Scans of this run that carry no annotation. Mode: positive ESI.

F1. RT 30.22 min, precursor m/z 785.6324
strong (>30%): 683.1982 743.5084 685.5444 739.3348 750.2615 489.8736 767.6118
medium (5-30%): 609.3896 705.6564 727.7281 379.2361 489.0059 361.0544 336.0701

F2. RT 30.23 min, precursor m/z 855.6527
strong (>30%): 836.7768 837.4960 735.6474 811.3889 667.1778 696.1958 575.1775 770.1934 330.9069 246.1467 460.1512 787.1355 449.2079 755.2350

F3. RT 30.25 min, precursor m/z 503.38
strong (>30%): 487.3401 485.2776
medium (5-30%): 486.1230 193.0781 459.3219 207.1059 457.2391 443.3781 473.2258 387.1435 375.1839 475.3569 403.2587 458.5255

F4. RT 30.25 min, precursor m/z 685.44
strong (>30%): 666.7186 667.3230 640.4800 523.2894 539.4833 647.0997 369.3625 284.0780 626.3521 540.9998 649.3555
medium (5-30%): 667.9678 639.0677 584.4495

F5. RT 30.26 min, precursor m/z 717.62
strong (>30%): 699.1713 613.2339 633.4056 469.2025 689.3989 449.2260 525.5037 500.4454 670.9504
medium (5-30%): 654.0155 681.8547 392.0692 573.5574 586.1932

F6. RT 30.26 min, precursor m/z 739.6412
strong (>30%): 721.1749 596.5060 612.5562 695.4158 730.3055 431.3623 593.3259 693.6975 671.5776 655.7428 603.5038 625.2940 337.3081 461.2012

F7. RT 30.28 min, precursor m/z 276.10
strong (>30%): 258.1227
medium (5-30%): 230.1775 232.2617 216.0137 248.0215 231.1497 234.2601 259.1317 217.1084 189.1246 257.2074 218.1090 220.2809 247.1106

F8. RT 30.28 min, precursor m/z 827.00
strong (>30%): 808.5099 783.3398 539.2548 790.2993 439.2423 809.6989 551.3192 402.4174 765.2181 733.6806 489.1494 547.2518 427.3123 607.9764

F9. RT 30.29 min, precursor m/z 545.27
strong (>30%): 425.3611 527.2133 501.1157 526.4149 498.9665 445.2348 517.4330 426.3292 528.0090
medium (5-30%): 503.2061 466.3468 501.8474 516.3975 473.1632

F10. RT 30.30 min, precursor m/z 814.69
strong (>30%): 654.3210 624.3802 796.3395 779.2068 497.1659 729.3839 627.3987 768.0230 485.5161 768.8047 517.5735 756.5294 582.4800 359.4179

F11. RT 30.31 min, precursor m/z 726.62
strong (>30%): 431.9902 708.3766 431.2041
medium (5-30%): 665.2301 521.2356 641.2692 446.2724 682.4989 580.3274 489.3122 696.6735 472.1263 451.3587 322.1705

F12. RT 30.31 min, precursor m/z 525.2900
strong (>30%): 507.3533 481.4337
medium (5-30%): 508.4016 457.3325 489.1080 480.2062 356.9506 506.5387 479.1982 497.1093 439.2234 516.4854 462.2746 463.3021

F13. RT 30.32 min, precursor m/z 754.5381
strong (>30%): 695.5242
medium (5-30%): 736.3779 571.5582 430.3822 694.9214 710.5477 499.2809 608.5356 701.4089 722.0486 609.0516 645.1678
weak (<5%): 453.2297 549.3210

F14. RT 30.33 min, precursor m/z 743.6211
strong (>30%): 725.1320
medium (5-30%): 685.5340 725.6909 569.2369 603.1433 726.4523 405.1335 489.1151 600.2273 662.4965 435.3208 679.2500 699.5455 684.6339

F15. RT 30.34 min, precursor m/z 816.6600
strong (>30%): 758.3452 573.5329
medium (5-30%): 798.0773 774.2920 771.5802 419.4049 537.2901 502.3705 429.0671 507.2700 466.3904 656.5472 729.0515 731.9361

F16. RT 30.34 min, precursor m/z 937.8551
strong (>30%): 919.6987 546.0016 390.0015 809.2532 441.2252 416.7490 775.2264 532.8432 379.3118 855.3348 479.3376 711.3162 918.8938 562.9855

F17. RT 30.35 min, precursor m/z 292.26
strong (>30%): 219.1146 274.1121
medium (5-30%): 275.2101 246.0806 264.2209 232.0824 265.1699 233.0554 247.0909
weak (<5%): 248.1261 206.0996 234.1415 236.2286 222.0868

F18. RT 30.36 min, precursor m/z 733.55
strong (>30%): 715.3005 697.6619
medium (5-30%): 354.1594 399.1720 605.3240 415.3934 665.3401 403.2985 336.0089 689.3729 443.1815 697.1478 706.2196 545.6317

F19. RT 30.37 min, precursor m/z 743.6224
strong (>30%): 726.3332 727.3469 613.3713
medium (5-30%): 697.7432 702.4553 700.6763 569.2932 484.0704 311.3055 339.1602 435.2533 728.9242 610.3423 713.6254

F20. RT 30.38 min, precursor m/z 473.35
strong (>30%): 431.2133 413.3503 455.0993
medium (5-30%): 456.2665 429.1600 430.2892 375.3283 417.1038 445.2380 441.1643 403.0496 415.3423 454.2534 357.3043

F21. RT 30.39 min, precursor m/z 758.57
strong (>30%): 740.4751 384.3250 342.0391 714.5717 635.1707 298.3394 569.2247 711.8398 662.4213
medium (5-30%): 618.0576 600.8517 405.2356 452.2177 363.3216

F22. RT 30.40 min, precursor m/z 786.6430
strong (>30%): 663.4432 768.3492 684.0358 728.4399 437.0504 742.3812 427.3010 718.8625
medium (5-30%): 490.4818 302.2236 702.4543 361.2406 610.2043 399.9724

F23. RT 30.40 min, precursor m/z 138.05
strong (>30%): 96.8733 110.0118 120.8317 110.9698 95.9920
medium (5-30%): 94.9316 122.9532 69.0285 120.0442 94.0615
weak (<5%): 72.0388 115.0293

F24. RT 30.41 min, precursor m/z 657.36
strong (>30%): 638.9247 613.4870 639.5247 529.0751 596.3902 569.2032 468.1942 611.3129 638.1472 640.3278 615.7882 419.4802
medium (5-30%): 361.4226 491.2534

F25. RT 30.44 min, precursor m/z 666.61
strong (>30%): 648.4302 649.3386 621.0710 534.5421 650.3483 592.1821 605.1361
medium (5-30%): 585.2699 457.2437 623.3196 630.4641 539.1776 505.4212 598.2701

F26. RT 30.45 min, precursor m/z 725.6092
strong (>30%): 431.1200
medium (5-30%): 679.2673 445.2722 683.0377 681.3727 449.2052 588.9705 625.2315 429.2850 418.3300 556.9298 605.4120 473.2480 447.2632

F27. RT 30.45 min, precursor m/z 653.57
strong (>30%): 653.5773
medium (5-30%): 635.4489 636.4367 591.1917 383.2661
weak (<5%): 571.2180 556.9807 491.2214 593.2132 397.9882 594.5350 455.3719 609.3976 219.2457

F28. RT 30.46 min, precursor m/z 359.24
strong (>30%): 341.1953 342.3054
medium (5-30%): 316.2546 331.3300 300.0954 314.2214 313.3718 340.2994 315.2217 332.2910 317.2094 274.1848 329.1430 298.2444

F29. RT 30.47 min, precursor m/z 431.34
strong (>30%): 413.3088
medium (5-30%): 414.1808 371.1963 404.2663 403.2537 399.2159 362.9907 373.1589 389.1813 386.3622 387.2441 372.2393 388.3396 385.2962

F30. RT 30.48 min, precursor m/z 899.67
strong (>30%): 899.6739
medium (5-30%): 673.1270 881.5049 627.2810 885.4954 407.2542 601.6791 871.6849 475.0892 831.1701 857.8969 738.1683
weak (<5%): 857.1665 503.1458

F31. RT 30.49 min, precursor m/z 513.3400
strong (>30%): 495.1472 496.1914 469.1475
medium (5-30%): 467.1862 470.0443 445.4015 441.2322 267.0295 283.1646 451.1852 453.7273 428.9525 483.2951 477.1593

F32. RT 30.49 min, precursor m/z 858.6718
strong (>30%): 726.4740 816.4569 840.1456 795.1494
medium (5-30%): 668.4716 500.3119 441.3775 690.0776 776.3625 754.2637 455.2501 371.2166 702.3140 507.3882

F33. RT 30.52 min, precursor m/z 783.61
strong (>30%): 765.5203
medium (5-30%): 737.2539 438.5148 395.2500 474.2372 385.2814 663.3802 655.3716 723.0657 715.0551 545.6326 647.1586 698.9928 467.0603

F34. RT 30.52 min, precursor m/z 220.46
strong (>30%): 202.0543 203.0524 204.0945
medium (5-30%): 177.9347 179.0560 162.0706 191.9601 177.2184 176.1390 204.9954 175.1345 164.1023 193.0221 191.1429

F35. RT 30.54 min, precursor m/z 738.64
strong (>30%): 721.1032 720.3329 702.5303 463.2177 703.2875 692.3242 695.4782 652.5803 680.3683 505.4915 584.6379 719.7784 274.1560
medium (5-30%): 376.2483

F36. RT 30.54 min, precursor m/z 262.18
strong (>30%): 244.1263
medium (5-30%): 245.0673 216.0432 234.1107 204.1397 203.0690 218.0188 202.0523 233.1799 190.2394 219.1206 220.0828 225.9511 246.9358

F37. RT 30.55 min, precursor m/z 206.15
strong (>30%): 188.0274 177.9840 164.0442 162.0941
medium (5-30%): 189.0718 150.1446 191.0030 160.0173 136.0794 165.0784 147.0171 163.0203 123.9689 134.1247

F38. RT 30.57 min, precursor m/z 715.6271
strong (>30%): 657.4687 671.3201 669.8955 697.3308 537.1615 672.1245 321.1033 587.2900 696.6933 679.0956 377.0478 347.1504 595.3412 698.4940

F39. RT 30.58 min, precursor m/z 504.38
strong (>30%): 488.1442 487.1522 486.2679 461.4524 458.1982
medium (5-30%): 416.3135 427.1855 359.2443 460.1087 462.2506 303.1264 441.0824 436.0762 459.1758

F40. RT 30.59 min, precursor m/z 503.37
strong (>30%): 487.2353 485.2664 486.0840
medium (5-30%): 461.2614 445.1802 460.2065 193.0079 457.2179 459.1744 329.2977 441.3055 401.2715 475.0853 358.2718

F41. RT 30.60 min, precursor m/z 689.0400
strong (>30%): 645.3115 670.7365 627.3669 671.2992 626.3765 468.3983 641.5194 291.8433 611.3545 561.5320 538.3514 631.2162
medium (5-30%): 342.2296 471.4748

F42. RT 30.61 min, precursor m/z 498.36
strong (>30%): 438.3626 480.1928
medium (5-30%): 481.0433 452.0927 455.3411 470.3253 453.4633 462.1277 471.2768 454.3701 439.0147 482.5305 450.5414 456.2016

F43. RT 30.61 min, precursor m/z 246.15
strong (>30%): 228.0415 218.1263 186.0778 204.2009 202.9840 229.0714
medium (5-30%): 190.1643 188.1166 187.0141 216.0905 200.0905 231.1889 217.0644 202.0900

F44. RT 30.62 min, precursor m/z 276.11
strong (>30%): 258.1278
medium (5-30%): 232.0309 234.1832 216.1435 259.0572 248.1194 246.9939 230.0600 231.0765 257.2194 218.1684 175.0370 220.1555 246.1699

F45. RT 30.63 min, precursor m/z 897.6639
strong (>30%): 827.3130 840.8025 739.3928 737.3087 442.9709
medium (5-30%): 519.2269 850.5639 379.1994 508.2562 518.6759 586.0079 551.4514 878.6711 619.1971

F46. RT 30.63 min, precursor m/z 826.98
strong (>30%): 808.5730 767.0215 699.3645 782.0164
medium (5-30%): 783.4260 665.1041 664.1241 624.2098 782.5741 750.5638 771.2616 310.2664 245.0933 792.4210

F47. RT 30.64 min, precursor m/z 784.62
strong (>30%): 766.3837 658.2247 642.9565 423.1990 484.5845 657.3430 491.2614 659.2203 678.6198 507.8484 699.0988 680.7975 328.3631 765.6776

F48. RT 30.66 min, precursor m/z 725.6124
strong (>30%): 430.9726 432.0632 708.6405
medium (5-30%): 656.7003 479.4862 348.0745 347.4005 666.5306 555.2395 473.2679 286.3291 711.7346 575.7484 590.4087

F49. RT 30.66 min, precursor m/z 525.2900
strong (>30%): 507.2440 508.2701 481.1904 482.3405 463.2990 464.2504 497.1481
medium (5-30%): 317.0188 493.2954 410.2430 467.2179 385.0985 461.2971 479.0474

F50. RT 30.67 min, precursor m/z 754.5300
strong (>30%): 695.5219 571.3885
medium (5-30%): 736.7332 686.5721 552.3911 462.2713 640.4140 349.0488 534.8287 581.1392 549.4007 410.9749 398.3018 710.0615

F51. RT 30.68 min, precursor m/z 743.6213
strong (>30%): 725.3823 553.7519
medium (5-30%): 615.2889 685.4528 611.3250 481.3568 652.3413 699.3417 727.6912 439.0830 377.3727 489.4519 653.1636 697.2927

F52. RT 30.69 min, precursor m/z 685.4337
strong (>30%): 641.2076 639.4647 525.4904 554.0062 461.0578 667.4310 597.5329 363.1366 642.2053 640.4083 638.9250 512.7873 606.2373 569.9937

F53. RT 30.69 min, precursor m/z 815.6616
strong (>30%): 798.4547 758.5331 772.5894 431.3921 430.1894 463.4671 773.4694 562.0601 464.1596 576.5735 254.2965 800.4925 493.3933 789.5320

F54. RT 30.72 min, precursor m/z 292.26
strong (>30%): 219.1475
medium (5-30%): 274.1228 275.0490 232.1441 248.1281 246.0953
weak (<5%): 233.1777 264.0674 265.1306 234.1802 249.0995 220.1951 222.1233 218.1198

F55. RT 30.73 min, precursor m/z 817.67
strong (>30%): 759.5126 775.3220 773.4815 700.4026
medium (5-30%): 801.7266 592.1346 635.8489 788.3008 780.9774 373.4260 491.1206 533.6646 479.3658 689.3968

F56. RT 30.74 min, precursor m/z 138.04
strong (>30%): 97.0046 110.0599 121.0668 120.0206
medium (5-30%): 95.8659 123.0418 55.9493

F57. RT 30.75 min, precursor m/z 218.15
strong (>30%): 200.0240 190.1870 176.0831 177.0518 201.0296 175.0606 172.1926 174.0824
medium (5-30%): 162.0839 125.9714 161.1295 136.0517 160.1792 158.0922

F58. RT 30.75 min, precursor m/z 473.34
strong (>30%): 413.2109 455.1845 431.3744 456.2551
medium (5-30%): 429.0729 445.2831 428.1394 405.0844 429.8880 414.0376 433.0970 417.1512 427.1590 388.1653

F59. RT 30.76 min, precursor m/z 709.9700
strong (>30%): 664.4749 651.8363 691.7059 663.6936 692.2449
medium (5-30%): 376.2090 613.6567 691.2036 582.9069 581.5571 401.3055 347.1955 649.5937 650.9568

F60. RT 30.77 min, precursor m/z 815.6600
strong (>30%): 757.4845 797.0948 787.1406 756.8569
medium (5-30%): 755.4406 505.2302 371.2144 397.3768 281.3497 503.2881 469.3124 453.2162 773.5253 779.0613

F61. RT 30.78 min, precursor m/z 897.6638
strong (>30%): 852.2872 601.5140 596.2108 771.0803 492.2909 457.2054 402.2574 668.5971 727.8951 575.6542 855.2892 826.2609 345.3103 533.4810

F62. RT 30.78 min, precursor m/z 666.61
strong (>30%): 649.4257 648.2266 602.3341 621.1565
medium (5-30%): 609.1307 622.3498 261.1189 584.9978 629.1479 561.3541 619.9485 486.9862 407.2545 569.6083

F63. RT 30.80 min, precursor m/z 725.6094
strong (>30%): 431.1885
medium (5-30%): 657.4001 449.1897 681.6179 707.1444 683.2747 708.3434 634.9418 605.5162 696.1797 653.6317 473.3750 554.0635 695.3812

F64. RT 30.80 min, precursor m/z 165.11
strong (>30%): 123.9476 147.9836
medium (5-30%): 83.0620 122.9902 146.9521 137.0291 122.0321 137.9258
weak (<5%): 58.9319 108.9880

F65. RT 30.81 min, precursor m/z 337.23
strong (>30%): 319.1045 320.2056
medium (5-30%): 293.1050 309.1009 322.0721 295.1707 279.2496 294.2707 278.0179 291.9950 254.0637 310.3201 277.2737 281.3218

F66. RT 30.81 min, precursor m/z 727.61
strong (>30%): 433.0823 431.2903 709.2827 607.5786 710.6549 699.3532 535.6089 483.0368 637.8589 375.3665 599.2141 516.2097 507.3025 309.3795

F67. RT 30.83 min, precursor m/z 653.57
strong (>30%): 653.5778
medium (5-30%): 609.3726 635.1453 610.1040 585.1437 626.4674 587.3025 608.2660 508.4356 468.2300 596.4521
weak (<5%): 606.9843 399.3414 611.2576

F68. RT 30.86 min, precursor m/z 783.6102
strong (>30%): 765.4875 608.3185 425.3336 646.4462 605.5654 422.2814 447.1881
medium (5-30%): 427.2090 736.8812 739.3057 475.2500 402.0721 371.3131 453.8198

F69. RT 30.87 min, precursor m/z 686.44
strong (>30%): 668.4669 598.4293 669.5126 641.6669 654.0847 651.2208 625.7686 447.2885 643.2493 367.2142 553.2502
medium (5-30%): 511.8035 655.3322 342.2312

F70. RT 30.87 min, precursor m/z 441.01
strong (>30%): 423.1545 422.1031
medium (5-30%): 397.2047 381.2277 413.2931 394.1956 380.2091 395.2382 227.0652 372.1850 383.1646 273.1099 238.0810 410.2216

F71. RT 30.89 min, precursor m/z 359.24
strong (>30%): 341.1213 342.3622
medium (5-30%): 316.2862 315.1452 340.2096 331.1087 323.2735 259.0512 318.3128 314.2729 300.1763 296.1011 328.2403 286.2382

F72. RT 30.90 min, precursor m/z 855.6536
strong (>30%): 840.9432 754.0712 805.7027 837.8854 405.3390 760.8931 812.2741 653.5687 380.1763 485.4020 491.2173 797.2980 487.0190 504.9513

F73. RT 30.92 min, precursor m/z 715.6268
strong (>30%): 697.4338 669.1354 653.2754 595.4506 367.1860 698.5079 656.4401 395.4234 518.4762
medium (5-30%): 678.9545 385.2117 697.9490 527.6965 381.3013

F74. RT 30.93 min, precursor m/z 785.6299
strong (>30%): 683.0796 767.2524 743.1509 768.2480 442.2338 489.2271
medium (5-30%): 441.3455 701.4361 766.7233 643.3068 691.0601 679.8245 747.3210 738.7402

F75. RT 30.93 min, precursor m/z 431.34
strong (>30%): 413.2823
medium (5-30%): 414.1982 363.0280 387.2221 372.3091 395.1040 385.1278 402.9818 404.0773 303.9461 399.3561 360.3177 341.2518
weak (<5%): 386.3637

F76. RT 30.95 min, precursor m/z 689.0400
strong (>30%): 516.5582 670.2929 671.4916 338.2449 601.1376 366.1937 539.4738 553.4773 628.1785 660.5716 503.1720 376.2266 343.1249 645.5290

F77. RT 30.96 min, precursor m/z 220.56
strong (>30%): 203.0075 202.0756 204.1555 178.0226
medium (5-30%): 178.9813 175.9691 176.9659 192.0822 174.1334 205.1278 162.0670 175.1141 192.9211 191.1078

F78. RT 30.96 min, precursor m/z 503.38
strong (>30%): 487.1346 485.1559 486.2628
medium (5-30%): 192.9702 441.2885 457.0366 386.3020 460.3210 459.0928 434.3365 303.3276 474.1784 475.3065 461.2817

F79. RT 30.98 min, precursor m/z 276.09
strong (>30%): 258.0989 232.2386 230.1941
medium (5-30%): 257.1411 248.1028 231.2351 234.0005 218.1703 217.0896 246.0158 247.1166 259.1977 202.2379 203.0311

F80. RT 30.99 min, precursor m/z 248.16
strong (>30%): 230.1002 231.0560
medium (5-30%): 206.0373 220.0734 188.1493 189.0891 202.0045 202.9080 205.1088 218.0877 190.1817 160.1585 204.0871 177.0486

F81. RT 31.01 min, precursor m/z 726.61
strong (>30%): 431.3245 432.1583 690.1595
medium (5-30%): 708.5920 449.1763 658.4086 551.2910 450.2990 399.2213 446.6525 433.1117 680.4541 454.0263 466.2399

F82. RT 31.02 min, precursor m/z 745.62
strong (>30%): 727.1322 678.1204 710.1315 706.9686 728.1970 543.3966 482.0172 381.8776 479.2513 525.3731 686.3851 701.3635 490.2676 379.1344

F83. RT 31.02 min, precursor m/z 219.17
strong (>30%): 203.0795
medium (5-30%): 202.0941 201.1299 189.1715 175.0539 177.1693 191.0614 173.8861 204.2233 176.0706 160.1307 161.0088 146.8978 205.1779

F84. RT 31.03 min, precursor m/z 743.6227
strong (>30%): 725.3475 726.2880
medium (5-30%): 435.8318 569.4548 666.1372 346.2271 489.1148 715.1094 593.3455 643.5317 699.5906 618.5829 685.6534 416.2267

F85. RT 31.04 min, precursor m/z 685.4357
strong (>30%): 667.2579 666.5681 639.6435 513.2090 430.0242 300.1187 549.1869 485.1132 644.0210 449.3773
medium (5-30%): 569.1848 462.2577 291.8908 657.4196

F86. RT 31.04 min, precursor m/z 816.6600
strong (>30%): 758.4970 648.3763
medium (5-30%): 774.3641 748.9745 672.3628 540.2469 539.5158 467.2050 678.4676 730.5002 395.9751 634.2838 757.4682 481.4933

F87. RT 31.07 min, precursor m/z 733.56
strong (>30%): 664.6046 419.2660 633.4158 443.1946 715.4052 687.1652 617.2311 294.0812 705.0828 475.0613 716.1340 663.1591 531.1780 432.7014

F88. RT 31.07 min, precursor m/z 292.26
strong (>30%): 219.1247
medium (5-30%): 274.1245 275.0765 232.0888
weak (<5%): 246.1068 264.1379 248.1389 250.1478 233.2130 265.1738 234.2161 256.0518 257.0820 230.2189

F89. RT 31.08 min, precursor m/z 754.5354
strong (>30%): 695.3325
medium (5-30%): 571.2229 736.4026 626.4723 609.2420 357.0362 478.0443 511.1690 359.9743 548.6742
weak (<5%): 669.3951 593.2145 387.0439 521.4902

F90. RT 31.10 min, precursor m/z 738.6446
strong (>30%): 720.4033 391.2569 407.3776 622.5629 694.1855 666.2526 570.4286 527.5706 721.6440 702.2412 692.6382 691.8364 594.3629 709.2136

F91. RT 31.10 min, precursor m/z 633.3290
strong (>30%): 513.3668 633.3238
medium (5-30%): 615.4236 514.1313 553.3409 588.5565 605.0721 575.3597 589.2983 573.2894
weak (<5%): 550.7161 586.7451 229.2885 507.2266

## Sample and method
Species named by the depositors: Coral reef sea water
Mass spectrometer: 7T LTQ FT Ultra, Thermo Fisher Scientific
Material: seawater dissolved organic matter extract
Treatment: off reef seawater
Setting: near-shore hard bottom reef
Method: reverse phase LC, positive ESI, FT-ICR
Data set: MetaboLights MTBLS281 - GNPS Sponge exhalent seawater contains a unique chemical profile of dissolved organic matter
MassIVE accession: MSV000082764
